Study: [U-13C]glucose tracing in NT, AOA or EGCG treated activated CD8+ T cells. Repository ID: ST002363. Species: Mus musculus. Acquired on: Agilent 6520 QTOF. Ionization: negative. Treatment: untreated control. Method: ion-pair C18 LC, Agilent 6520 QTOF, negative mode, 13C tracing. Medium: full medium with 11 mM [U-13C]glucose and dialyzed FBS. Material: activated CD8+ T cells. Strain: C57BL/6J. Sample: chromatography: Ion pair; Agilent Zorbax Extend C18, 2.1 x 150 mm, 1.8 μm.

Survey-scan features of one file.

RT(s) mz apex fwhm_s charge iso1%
228 541.018 1.2e3 3 - -
228 481.014 1.9e3 6 - -
228 519.023 1.5e3 7 - -
228 485.014 1.3e3 5 1 50
228 579.023 1.3e3 7 - -
228 162.067 3.2e3 6 - -
228 244.998 2.7e3 6 - -
228 160.060 2.5e3 6 - -
228 339.010 1.8e3 2 - -
228 531.015 1.6e3 2 - -
228 401.021 1.6e3 3 - -
228 563.021 1.6e3 23 - -
228 543.025 1.3e3 10 - -
228 333.013 1.9e3 9 - -
228 445.022 1.6e3 1 - -
228 371.010 1.5e3 8 - -
228 471.014 1.4e3 4 - -
228 507.018 1.3e3 7 - -
228 173.008 1.3e3 4 - -
228 207.010 1.2e3 4 - -
229 437.018 1.8e3 6 - -
229 467.012 1.6e3 15 - -
229 193.012 1.3e3 1 - -
229 539.017 1.2e3 10 - -
229 105.019 2.1e3 10 - -
229 305.012 1.9e3 6 1 26
229 357.006 1.8e3 6 - -
229 287.009 1.6e3 4 - -
229 473.020 1.6e3 5 - -
229 265.007 1.3e3 2 - -
229 347.013 1.3e3 6 - -
229 59.014 2.5e3 9 - -
230 295.007 1.4e3 6 - -
230 194.992 3.1e3 9 - -
230 103.004 4.3e3 10 - -
230 217.011 1.8e3 6 - -
230 391.008 1.7e3 4 - -
230 246.065 1.7e3 5 - -
230 303.005 1.6e3 6 - -
230 149.035 4.3e3 12 - -
